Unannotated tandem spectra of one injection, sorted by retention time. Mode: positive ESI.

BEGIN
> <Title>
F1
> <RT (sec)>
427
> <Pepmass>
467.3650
(104.9581,111)
(158.9373,56)
(166.9819,42)
(172.9562,42)
(176.0440,91)
(184.8639,38)
(377.1895,40)
(467.3653,1000)
END

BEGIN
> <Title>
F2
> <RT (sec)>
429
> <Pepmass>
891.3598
(158.9370,9)
(228.9671,9)
(229.1335,14)
(383.2222,24)
(415.1348,53)
(416.1328,20)
(519.2626,10)
(685.4426,13)
(889.6179,14)
(891.3624,1000)
END

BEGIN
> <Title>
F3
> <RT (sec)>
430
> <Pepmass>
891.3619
(70.0251,7)
(172.9579,6)
(214.9446,7)
(240.9504,10)
(254.9638,6)
(383.2191,10)
(415.1362,45)
(416.1386,14)
(499.1961,10)
(587.5388,9)
(627.3524,7)
(686.4329,6)
(891.3611,1000)
END

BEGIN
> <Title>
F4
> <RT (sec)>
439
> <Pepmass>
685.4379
(104.9581,6)
(186.9722,6)
(214.9500,8)
(519.2577,18)
(685.4379,1000)
END

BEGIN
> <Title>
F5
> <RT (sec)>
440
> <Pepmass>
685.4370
(104.9587,9)
(172.9551,6)
(214.9464,6)
(228.9640,9)
(254.9640,5)
(519.2529,16)
(683.4315,7)
(685.4376,1000)
END

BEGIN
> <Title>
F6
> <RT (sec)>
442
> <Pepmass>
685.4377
(104.9593,8)
(214.9479,7)
(519.2520,7)
(520.2573,5)
(685.4371,1000)
END

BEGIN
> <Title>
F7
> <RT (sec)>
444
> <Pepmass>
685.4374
(186.9722,9)
(214.9472,13)
(228.9625,6)
(519.2594,15)
(685.4370,1000)
END

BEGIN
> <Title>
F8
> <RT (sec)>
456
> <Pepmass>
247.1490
(83.0236,94)
(107.0279,120)
(124.0566,1000)
(125.0589,99)
(126.0628,40)
(148.0601,268)
(165.0881,167)
(176.0426,41)
END

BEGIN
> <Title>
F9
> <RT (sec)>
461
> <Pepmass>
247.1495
(83.0222,35)
(107.0280,85)
(124.0562,1000)
(125.0596,88)
(148.0592,209)
(165.0889,104)
(166.9828,33)
END

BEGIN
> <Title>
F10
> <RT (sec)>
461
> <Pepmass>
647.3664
(104.9592,17)
(172.9540,40)
(175.0057,23)
(176.0415,25)
(184.8680,23)
(186.9732,48)
(214.9478,30)
(228.9630,25)
(244.1114,16)
(266.8730,15)
(519.2609,15)
(644.6204,15)
(645.3465,26)
(645.4579,15)
(645.5106,17)
(645.5527,14)
(647.3637,1000)
END

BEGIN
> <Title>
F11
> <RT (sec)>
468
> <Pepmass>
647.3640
(64.9368,12)
(104.9608,20)
(158.9378,10)
(172.9545,46)
(176.9906,14)
(184.8646,11)
(186.9736,28)
(214.9478,14)
(244.1138,15)
(254.9664,14)
(266.8753,13)
(519.2596,13)
(608.4225,119)
(609.4286,15)
(645.5549,17)
(647.3652,1000)
END

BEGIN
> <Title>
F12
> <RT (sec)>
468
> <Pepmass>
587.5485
(90.9397,17)
(104.9582,51)
(158.9433,10)
(172.9552,26)
(175.0081,19)
(177.0651,9)
(184.8646,21)
(186.9725,28)
(205.0253,12)
(228.9625,11)
(254.9659,12)
(307.0955,11)
(343.2084,11)
(519.2575,343)
(520.2588,75)
(521.2693,31)
(584.4005,13)
(585.3658,10)
(585.4556,11)
(585.5252,16)
(587.5486,1000)
END

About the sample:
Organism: Paenibacillus
Instrument: impact HD
Study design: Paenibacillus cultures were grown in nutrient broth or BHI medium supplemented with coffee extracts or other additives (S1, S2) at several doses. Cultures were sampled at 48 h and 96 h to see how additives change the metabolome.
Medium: BHI
Time: 48 h
Material: bacterial culture extract
Data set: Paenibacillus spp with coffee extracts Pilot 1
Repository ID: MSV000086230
